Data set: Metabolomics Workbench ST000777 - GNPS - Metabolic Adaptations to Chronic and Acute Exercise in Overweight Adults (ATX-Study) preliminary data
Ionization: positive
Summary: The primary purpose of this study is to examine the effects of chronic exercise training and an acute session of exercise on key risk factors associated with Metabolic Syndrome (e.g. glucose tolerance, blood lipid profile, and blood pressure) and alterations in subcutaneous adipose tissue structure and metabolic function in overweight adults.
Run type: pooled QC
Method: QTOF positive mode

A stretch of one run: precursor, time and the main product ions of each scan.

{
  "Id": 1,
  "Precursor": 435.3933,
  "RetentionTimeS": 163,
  "mass": [59.069, 88.113, 123.114, 296.253, 352.198, 362.300, 375.079, 435.390],
  "rel": [3, 3, 3, 4, 2, 12, 5, 100]
}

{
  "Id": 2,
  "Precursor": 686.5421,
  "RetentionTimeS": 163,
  "mass": [71.086, 133.088, 177.106, 221.137, 255.268, 299.288, 343.322, 591.266, 669.280, 669.305, 669.517, 686.539],
  "rel": [1, 3, 3, 1, 1, 1, 2, 1, 1, 20, 11, 100]
}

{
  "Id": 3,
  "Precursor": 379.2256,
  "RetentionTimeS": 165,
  "mass": [67.057, 123.116, 123.124, 154.935, 154.942, 182.096, 183.098, 196.942, 214.922, 214.952, 214.988, 216.971, 224.182, 256.962, 256.998, 258.952, 258.962, 258.969, 275.012, 300.887, 318.896, 318.998, 319.021, 319.041, 342.954, 379.223],
  "rel": [2, 1, 2, 2, 5, 5, 1, 24, 3, 59, 3, 3, 1, 13, 18, 6, 10, 8, 2, 5, 10, 11, 4, 2, 5, 100]
}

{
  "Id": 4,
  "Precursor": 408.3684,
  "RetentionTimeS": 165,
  "mass": [84.077, 88.113, 102.131, 149.022, 167.033, 195.119, 251.036, 251.052, 279.153, 307.172, 321.217, 391.287, 391.338],
  "rel": [9, 3, 1, 55, 9, 20, 2, 6, 11, 7, 5, 54, 100]
}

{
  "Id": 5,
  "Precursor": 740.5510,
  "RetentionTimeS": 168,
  "mass": [309.277, 309.303, 680.214, 723.515, 723.541, 723.562, 738.059, 740.550],
  "rel": [40, 1, 8, 2, 6, 2, 6, 100]
}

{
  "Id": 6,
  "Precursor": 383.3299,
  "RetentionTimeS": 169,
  "mass": [57.077, 88.117, 130.930, 130.940, 172.940, 172.978, 180.978, 190.988, 216.964, 218.950, 256.971, 260.968, 271.151, 278.962, 278.988, 322.989, 339.009, 365.314, 383.330],
  "rel": [2, 1, 8, 2, 14, 5, 4, 2, 4, 9, 1, 3, 11, 9, 2, 33, 16, 1, 100]
}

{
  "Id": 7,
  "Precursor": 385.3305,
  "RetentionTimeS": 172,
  "mass": [57.077, 59.064, 62.981, 88.113, 116.948, 204.974, 220.957, 227.126, 228.129, 255.115, 256.128, 264.950, 280.980, 324.993, 348.783],
  "rel": [10, 80, 11, 31, 7, 29, 20, 40, 22, 32, 53, 76, 30, 100, 75]
}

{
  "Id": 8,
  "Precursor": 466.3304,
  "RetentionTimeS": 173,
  "mass": [100.112, 207.035, 257.923, 294.311, 392.285, 422.009, 449.382, 466.330],
  "rel": [8, 3, 7, 25, 2, 5, 2, 100]
}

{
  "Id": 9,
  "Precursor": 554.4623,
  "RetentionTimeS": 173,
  "mass": [57.074, 73.050, 89.059, 133.085, 177.112, 190.995, 207.032, 223.063, 266.997, 281.053, 297.084, 299.301, 327.200, 341.017, 355.068, 371.100, 429.097, 494.146, 519.131, 537.165, 537.433, 554.464],
  "rel": [2, 2, 2, 4, 1, 1, 13, 25, 18, 25, 7, 2, 4, 4, 78, 100, 5, 2, 5, 8, 35, 78]
}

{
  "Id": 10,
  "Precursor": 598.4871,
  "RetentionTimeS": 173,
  "mass": [89.058, 133.084, 177.112, 221.147, 237.138, 299.303, 343.322, 371.232, 478.357, 537.430, 581.460, 596.578, 598.486],
  "rel": [2, 3, 2, 1, 1, 2, 3, 3, 1, 1, 26, 2, 100]
}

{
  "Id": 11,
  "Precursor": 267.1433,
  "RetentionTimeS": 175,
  "mass": [98.986, 128.979, 146.918, 146.982, 154.063, 162.931, 222.939, 250.972, 267.147],
  "rel": [24, 7, 27, 5, 4, 17, 15, 21, 100]
}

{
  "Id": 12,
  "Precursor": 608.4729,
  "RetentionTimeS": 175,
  "mass": [309.280, 398.184, 504.267, 548.183, 548.253, 548.303, 591.442, 591.469, 608.477],
  "rel": [71, 1, 2, 3, 8, 2, 17, 7, 100]
}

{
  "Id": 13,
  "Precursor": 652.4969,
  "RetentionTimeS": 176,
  "mass": [184.066, 309.281, 326.298, 548.279, 635.473, 635.497, 652.496],
  "rel": [2, 47, 1, 4, 13, 3, 100]
}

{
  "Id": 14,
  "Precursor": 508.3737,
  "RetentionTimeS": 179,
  "mass": [88.113, 191.110, 508.377],
  "rel": [23, 4, 100]
}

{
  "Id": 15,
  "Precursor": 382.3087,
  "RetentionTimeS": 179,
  "mass": [100.114, 115.078, 159.116, 217.934, 259.976, 323.227, 382.307],
  "rel": [11, 8, 2, 10, 6, 19, 100]
}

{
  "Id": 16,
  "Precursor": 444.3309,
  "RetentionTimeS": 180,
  "mass": [57.074, 59.064, 88.117, 100.111, 121.061, 121.070, 133.084, 165.087, 177.112, 277.220, 310.210, 310.229, 315.187, 323.220, 324.231, 340.003, 384.251, 384.284, 427.306, 427.375, 444.334],
  "rel": [2, 40, 7, 6, 2, 5, 5, 18, 4, 12, 15, 5, 15, 16, 60, 3, 37, 14, 100, 9, 94]
}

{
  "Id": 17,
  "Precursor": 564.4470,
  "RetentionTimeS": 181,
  "mass": [309.279, 324.238, 434.238, 482.207, 504.225, 504.285, 547.388, 547.431, 564.447],
  "rel": [100, 7, 6, 10, 42, 17, 4, 20, 44]
}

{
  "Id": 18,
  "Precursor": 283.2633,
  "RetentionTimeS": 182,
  "mass": [57.074, 81.072, 83.082, 95.091, 97.103, 102.968, 114.960, 135.115, 163.033, 163.145, 167.137, 196.147, 247.242, 265.257, 283.261],
  "rel": [11, 13, 30, 11, 14, 11, 18, 17, 14, 14, 5, 5, 29, 42, 100]
}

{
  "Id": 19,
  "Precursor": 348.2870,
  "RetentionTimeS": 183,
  "mass": [98.984, 176.981, 252.990, 253.000, 254.999, 331.005, 348.284],
  "rel": [33, 10, 6, 2, 15, 33, 100]
}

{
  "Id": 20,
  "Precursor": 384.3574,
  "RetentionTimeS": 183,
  "mass": [57.073, 59.062, 73.030, 88.112, 102.126, 103.045, 121.064, 147.081, 165.087, 227.127, 255.124, 288.929, 301.126, 323.210, 323.227, 323.996, 324.230, 367.256],
  "rel": [5, 7, 3, 2, 3, 2, 5, 3, 7, 20, 20, 3, 6, 2, 6, 6, 100, 10]
}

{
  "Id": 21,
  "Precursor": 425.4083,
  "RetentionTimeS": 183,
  "mass": [80.950, 98.977, 100.119, 324.223, 326.308, 343.193, 407.267],
  "rel": [19, 28, 83, 100, 13, 39, 14]
}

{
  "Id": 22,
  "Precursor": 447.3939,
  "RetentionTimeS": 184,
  "mass": [123.120, 308.262, 327.224, 327.242, 374.309, 447.396],
  "rel": [3, 4, 4, 4, 24, 100]
}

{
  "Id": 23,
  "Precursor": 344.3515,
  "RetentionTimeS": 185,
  "mass": [80.975, 98.984, 133.087, 149.020, 152.060, 153.072, 174.992, 215.025, 228.092, 233.038, 251.001, 251.047, 251.066, 284.100, 309.214, 327.008, 327.078, 327.171, 327.199, 344.351],
  "rel": [1, 18, 1, 2, 5, 6, 19, 6, 2, 4, 16, 2, 2, 1, 1, 36, 100, 1, 6, 19]
}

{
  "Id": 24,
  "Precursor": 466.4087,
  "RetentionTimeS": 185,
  "mass": [85.103, 89.061, 133.084, 133.093, 343.325, 406.225, 431.259, 431.280, 449.280, 449.382, 466.414],
  "rel": [6, 5, 3, 6, 6, 31, 29, 12, 4, 100, 46]
}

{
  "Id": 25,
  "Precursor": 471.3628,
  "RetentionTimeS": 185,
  "mass": [323.223, 328.293, 436.288, 454.319],
  "rel": [9, 46, 100, 14]
}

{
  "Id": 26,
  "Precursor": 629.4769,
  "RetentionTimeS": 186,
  "mass": [569.241, 629.478],
  "rel": [10, 100]
}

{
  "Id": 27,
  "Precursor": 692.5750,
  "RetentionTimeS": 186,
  "mass": [348.115, 348.150, 348.246, 348.285, 367.279, 367.294, 414.270, 423.422, 631.497, 632.166, 632.463, 692.566],
  "rel": [30, 25, 38, 61, 100, 47, 8, 17, 20, 10, 37, 43]
}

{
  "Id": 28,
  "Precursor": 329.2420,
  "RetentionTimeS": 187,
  "mass": [89.062, 95.090, 98.985, 168.062, 174.993, 176.990, 251.002, 252.993, 253.017, 270.149, 329.241],
  "rel": [1, 1, 39, 3, 15, 19, 13, 15, 3, 1, 100]
}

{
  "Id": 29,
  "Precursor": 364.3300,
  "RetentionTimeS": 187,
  "mass": [57.069, 57.074, 71.088, 71.091, 83.086, 95.086, 97.103, 125.122, 209.945, 253.253, 254.267, 255.263, 285.266, 323.227, 327.289, 329.243, 329.298, 346.199, 346.300, 347.306],
  "rel": [1, 2, 2, 3, 2, 1, 4, 3, 5, 6, 4, 5, 5, 19, 8, 7, 100, 5, 5, 58]
}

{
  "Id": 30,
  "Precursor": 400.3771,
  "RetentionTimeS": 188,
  "mass": [57.076, 88.112, 89.062, 121.063, 165.089, 177.117, 183.076, 271.151, 311.296, 311.326, 327.210, 365.248, 383.266, 383.288, 400.380],
  "rel": [1, 4, 2, 1, 5, 3, 5, 14, 82, 1, 9, 4, 6, 7, 100]
}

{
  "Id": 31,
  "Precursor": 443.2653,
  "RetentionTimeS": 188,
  "mass": [309.211, 323.226, 383.250, 383.280, 443.259],
  "rel": [25, 79, 28, 9, 100]
}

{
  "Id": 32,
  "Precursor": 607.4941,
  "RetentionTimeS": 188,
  "mass": [323.224, 323.255, 341.227, 487.223, 607.488],
  "rel": [100, 9, 6, 21, 100]
}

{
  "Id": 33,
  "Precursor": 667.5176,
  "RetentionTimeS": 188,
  "mass": [309.209, 323.225, 327.222, 383.240, 607.346, 607.498, 665.370, 665.419, 667.518],
  "rel": [25, 23, 1, 4, 1, 17, 1, 1, 100]
}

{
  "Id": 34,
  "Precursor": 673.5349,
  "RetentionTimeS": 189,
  "mass": [329.142, 329.173, 329.241, 367.282, 389.261, 548.016, 613.485, 613.521, 673.533],
  "rel": [3, 2, 100, 17, 5, 1, 3, 3, 50]
}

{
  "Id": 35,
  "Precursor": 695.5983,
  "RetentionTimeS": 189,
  "mass": [350.304, 351.307, 352.298, 580.537, 695.596],
  "rel": [3, 100, 1, 12, 31]
}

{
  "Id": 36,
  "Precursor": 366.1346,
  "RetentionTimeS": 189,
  "mass": [366.127, 366.199, 366.314],
  "rel": [100, 14, 57]
}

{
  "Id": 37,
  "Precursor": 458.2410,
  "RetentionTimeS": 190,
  "mass": [324.190, 327.282, 338.200, 346.934, 398.250, 440.224, 458.239],
  "rel": [15, 26, 100, 4, 43, 21, 30]
}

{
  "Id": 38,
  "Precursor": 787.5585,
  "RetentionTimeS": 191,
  "mass": [309.210, 367.281, 383.246, 401.256, 443.263, 635.490, 653.499, 667.506, 667.528, 727.537, 787.558],
  "rel": [22, 2, 7, 4, 100, 8, 7, 1, 2, 28, 83]
}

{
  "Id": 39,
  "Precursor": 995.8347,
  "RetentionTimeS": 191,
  "mass": [293.230, 307.247, 385.280, 399.293, 577.504, 619.507, 633.532, 637.525, 651.466, 651.537, 711.466, 711.487, 711.560, 935.733, 995.835],
  "rel": [2, 2, 6, 4, 3, 2, 5, 8, 1, 100, 5, 1, 28, 35, 81]
}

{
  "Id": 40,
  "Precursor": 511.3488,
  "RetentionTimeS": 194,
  "mass": [59.062, 88.114, 429.228, 449.223, 511.356],
  "rel": [22, 5, 8, 6, 100]
}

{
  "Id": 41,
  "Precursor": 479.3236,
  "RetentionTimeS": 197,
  "mass": [59.064, 88.113, 89.117, 312.995, 314.914, 323.228, 358.962, 419.233, 479.326],
  "rel": [15, 14, 4, 1, 1, 1, 3, 1, 100]
}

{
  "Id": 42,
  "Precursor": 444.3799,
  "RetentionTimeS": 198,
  "mass": [59.063, 89.059, 121.064, 133.081, 165.091, 175.923, 217.959, 227.131, 233.189, 277.221, 315.179, 315.189, 323.225, 324.224, 427.302, 444.377],
  "rel": [20, 4, 3, 12, 6, 2, 8, 4, 4, 8, 17, 9, 9, 15, 36, 100]
}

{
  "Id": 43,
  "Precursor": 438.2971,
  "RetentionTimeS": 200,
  "mass": [112.999, 169.026, 421.273, 421.339, 438.298],
  "rel": [13, 55, 100, 1, 26]
}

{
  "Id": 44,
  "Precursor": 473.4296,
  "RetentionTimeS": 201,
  "mass": [57.069, 88.112, 234.192, 301.143, 315.173, 315.186, 316.177, 316.189, 392.836, 400.335, 413.264, 428.312, 473.428],
  "rel": [1, 7, 5, 12, 8, 1, 3, 19, 5, 5, 100, 26, 14]
}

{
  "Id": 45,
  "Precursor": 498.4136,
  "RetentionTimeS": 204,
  "mass": [88.118, 105.069, 177.094, 199.206, 273.951, 298.159, 316.912, 344.928, 344.941, 356.971, 360.180, 372.967, 372.976, 376.204, 399.249, 399.360, 399.380, 403.339, 403.369, 427.348, 427.362, 445.366, 454.250, 463.375, 480.274, 481.388],
  "rel": [9, 1, 13, 2, 1, 20, 11, 1, 7, 3, 23, 17, 32, 13, 1, 7, 3, 6, 1, 4, 3, 45, 6, 100, 16, 20]
}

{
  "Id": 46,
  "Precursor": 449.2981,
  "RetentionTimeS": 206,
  "mass": [59.062, 282.937, 310.891, 344.992, 388.991, 389.039, 405.024],
  "rel": [100, 7, 5, 15, 2, 8, 8]
}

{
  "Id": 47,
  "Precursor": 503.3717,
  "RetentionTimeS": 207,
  "mass": [309.215, 323.223, 383.255, 383.281, 443.232, 443.254, 443.276, 503.371],
  "rel": [6, 12, 1, 5, 2, 2, 4, 100]
}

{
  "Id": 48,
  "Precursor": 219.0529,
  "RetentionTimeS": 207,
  "mass": [54.987, 71.952, 98.977, 159.004, 159.031, 202.116],
  "rel": [8, 9, 100, 27, 90, 5]
}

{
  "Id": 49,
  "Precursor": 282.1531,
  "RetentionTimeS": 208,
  "mass": [73.026, 88.113, 101.949, 137.074, 162.002, 180.987, 219.112, 219.125],
  "rel": [7, 14, 44, 41, 100, 23, 39, 47]
}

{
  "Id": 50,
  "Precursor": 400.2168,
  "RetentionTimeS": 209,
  "mass": [73.032, 88.114, 88.119, 121.063, 271.156, 311.300, 338.964, 339.888, 383.280],
  "rel": [2, 32, 4, 5, 100, 4, 21, 4, 91]
}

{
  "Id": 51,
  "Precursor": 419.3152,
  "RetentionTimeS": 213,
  "mass": [59.061, 88.113, 88.118, 192.941, 289.133, 298.946, 340.987, 358.963, 363.176, 419.311],
  "rel": [2, 8, 4, 6, 16, 16, 4, 18, 9, 100]
}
